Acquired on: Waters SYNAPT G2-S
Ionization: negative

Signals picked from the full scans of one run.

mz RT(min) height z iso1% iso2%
323.037 1.24 1.0e3 - - -
206.988 1.24 9.4e2 - - -
157.014 1.24 5.7e2 - - -
332.961 1.24 5.3e2 - - -
151.001 1.24 3.9e2 - - -
269.024 1.24 3.4e2 - - -
168.031 1.32 1.4e3 - - -
267.097 1.32 1.1e3 - - -
243.992 1.32 1.0e3 - - -
463.018 1.32 9.4e2 1 33 -
234.002 1.32 8.5e2 - - -
387.051 1.32 4.4e2 - - -
169.013 1.32 3.6e2 - - -
324.985 1.32 3.2e2 - - -
198.041 1.37 1.4e3 - - -
289.056 1.37 1.2e3 - - -
186.929 1.37 1.0e3 - - -
254.918 1.37 6.3e2 - - -
229.018 1.37 4.0e2 - - -
433.035 1.37 3.8e2 - - -
168.078 1.37 3.4e2 - - -
383.101 1.37 3.3e2 - - -
176.901 1.37 2.5e2 - - -
392.059 1.45 1.7e3 - - -
280.028 1.45 1.2e3 - - -
346.054 1.45 9.1e2 - - -
229.119 1.45 5.0e2 - - -
129.056 1.45 4.2e2 - - -
238.898 1.45 2.3e2 - - -
108.046 1.51 1.5e3 - - -
103.040 1.51 1.3e3 - - -
210.040 1.51 9.8e2 - - -
229.071 1.51 8.4e2 - - -
355.089 1.51 3.5e2 - - -
221.842 1.51 2.3e2 - - -
317.051 1.57 1.0e3 - - -
174.956 1.57 9.2e2 - - -
143.035 1.57 8.7e2 - - -
198.077 1.57 5.7e2 - - -
107.051 1.57 3.1e2 - - -
382.100 1.65 1.7e3 - - -
503.070 1.65 1.2e3 - - -
271.094 1.65 1.0e3 - - -
339.032 1.65 9.6e2 - - -
159.066 1.65 7.0e2 - - -
145.931 1.65 6.3e2 - - -
321.017 1.65 5.3e2 - - -
378.102 1.65 4.2e2 - - -
471.999 1.70 1.2e3 - - -
217.071 1.70 1.2e3 - - -
171.066 1.70 6.8e2 - - -
387.075 1.70 6.6e2 - - -
251.995 1.78 1.6e3 - - -
216.034 1.78 1.2e3 - - -
213.088 1.78 1.1e3 - - -
202.072 1.78 1.0e3 - - -
259.987 1.78 7.7e2 - - -
367.124 1.78 5.4e2 - - -
173.083 1.84 1.2e3 - - -
355.066 1.92 1.6e3 - - -
345.082 1.92 1.1e3 - - -
244.029 1.92 9.9e2 - - -
341.050 1.98 1.7e3 - - -
288.054 1.98 1.5e3 - - -
233.103 1.98 1.4e3 - - -
103.004 1.98 1.2e3 - - -
123.009 2.04 1.6e3 - - -
164.035 2.04 1.6e3 - - -
391.124 2.04 1.4e3 - - -
431.155 2.04 1.4e3 - - -
443.119 2.04 1.3e3 - - -
333.029 2.04 1.3e3 - - -
417.139 2.04 1.2e3 - - -
319.013 2.04 1.1e3 - - -
389.145 2.04 1.0e3 - - -
485.130 2.04 1.0e3 - - -
445.133 2.04 8.2e2 - - -
169.051 2.04 7.5e2 - - -
419.155 2.12 1.2e3 - - -
311.077 2.18 1.7e3 - - -
177.019 2.18 1.6e3 - - -
455.121 2.18 1.1e3 - - -
358.120 2.26 9.0e2 - - -
332.117 2.32 1.3e3 - - -
423.091 2.32 1.1e3 - - -
284.023 2.32 9.0e2 - - -
221.045 2.32 7.0e2 - - -
341.033 2.41 1.6e3 - - -
305.104 2.41 1.1e3 - - -
391.160 2.41 1.1e3 - - -
333.154 2.41 6.8e2 - - -
299.022 2.47 1.4e3 - - -
441.137 2.47 1.1e3 - - -
219.065 2.47 1.1e3 - - -
303.054 2.47 9.7e2 - - -
313.038 2.47 9.1e2 - - -
153.092 2.47 8.7e2 - - -
447.088 2.47 6.6e2 - - -
281.100 2.47 6.5e2 - - -
331.139 2.52 1.4e3 - - -
427.158 2.52 7.0e2 - - -
453.101 2.52 6.7e2 - - -
245.139 2.60 1.3e3 - - -
418.179 2.60 1.1e3 - - -
393.174 2.60 1.0e3 - - -
229.108 2.60 5.7e2 - - -
453.140 2.60 5.7e2 - - -
402.149 2.66 1.3e3 - - -
164.072 2.66 1.1e3 - - -
446.210 2.66 7.0e2 - - -
267.085 2.66 5.7e2 - - -
183.066 2.74 1.3e3 - - -
407.097 2.74 9.4e2 - - -
308.117 2.74 8.6e2 - - -
409.113 2.80 1.6e3 - - -
467.152 2.80 1.5e3 - - -
327.052 2.80 8.9e2 - - -
496.184 2.80 6.5e2 - - -
351.069 2.88 1.1e3 - - -
297.007 2.88 8.9e2 - - -
173.082 2.94 1.7e3 - - -
254.995 2.94 1.6e3 - - -
569.128 2.94 9.3e2 - - -
465.196 3.00 1.5e3 - - -
345.118 3.00 9.4e2 - - -
213.113 3.00 6.1e2 - - -
153.055 3.00 5.8e2 - - -
457.169 3.00 5.5e2 - - -
331.121 3.08 1.5e3 - - -
335.134 3.08 1.4e3 - - -
221.080 3.08 1.2e3 - - -
159.102 3.08 6.0e2 - - -
111.081 3.08 5.4e2 - - -
237.077 3.08 5.1e2 - - -
273.169 3.08 4.3e2 - - -
469.168 3.14 1.5e3 - - -
329.122 3.14 1.5e3 - - -
315.180 3.14 1.1e3 - - -
179.071 3.14 1.1e3 - - -
205.050 3.14 9.5e2 - - -
461.105 3.14 9.3e2 - - -
179.034 3.14 8.9e2 - - -
203.128 3.22 1.7e3 - - -
439.120 3.22 1.0e3 - - -
325.037 3.22 9.1e2 - - -
339.053 3.22 7.5e2 - - -
315.053 3.22 6.5e2 - - -
283.153 3.22 5.3e2 - - -
264.107 3.22 3.5e2 - - -
507.147 3.28 1.6e3 - - -
445.170 3.28 1.5e3 - - -
399.148 3.28 1.2e3 - - -
271.028 3.28 1.2e3 - - -
249.075 3.28 8.9e2 - - -
475.124 3.28 6.7e2 - - -
431.152 3.36 1.3e3 - - -
265.105 3.36 1.3e3 - - -
269.101 3.36 9.3e2 - - -
215.129 3.36 7.3e2 - - -
419.095 3.36 5.7e2 - - -
455.153 3.36 5.4e2 - - -
224.061 3.36 4.0e2 - - -
435.128 3.36 3.5e2 - - -
185.118 3.41 1.2e3 - - -
251.091 3.41 7.8e2 - - -
151.077 3.41 6.8e2 - - -
483.144 3.41 5.1e2 - - -
359.169 3.41 4.2e2 - - -
429.174 3.47 1.5e3 - - -
521.162 3.47 1.4e3 - - -
451.122 3.47 1.3e3 - - -
497.198 3.47 1.2e3 - - -
267.160 3.47 1.1e3 - - -
303.087 3.47 9.8e2 - - -
404.162 3.47 7.4e2 - - -
186.114 3.47 7.2e2 - - -
313.164 3.47 7.0e2 - - -
378.918 3.47 3.0e2 - - -
248.989 3.55 1.7e3 - - -
269.140 3.55 1.4e3 - - -
275.050 3.55 1.3e3 - - -
443.152 3.55 8.1e2 - - -
493.167 3.55 7.8e2 - - -
258.133 3.55 7.5e2 - - -
523.200 3.61 1.7e3 - - -
339.018 3.61 1.2e3 - - -
411.201 3.61 1.1e3 - - -
355.038 3.61 9.1e2 - - -
372.109 3.61 7.0e2 - - -
295.028 3.61 6.8e2 - - -
316.122 3.61 5.1e2 - - -
563.171 3.61 4.4e2 - - -
525.269 3.61 3.0e2 - - -
333.155 3.69 1.0e3 - - -
271.155 3.69 8.9e2 - - -
345.117 3.69 5.7e2 - - -
423.128 3.69 5.1e2 - - -
301.037 3.75 1.6e3 - - -
563.208 3.75 1.1e3 - - -
205.088 3.75 9.5e2 - - -
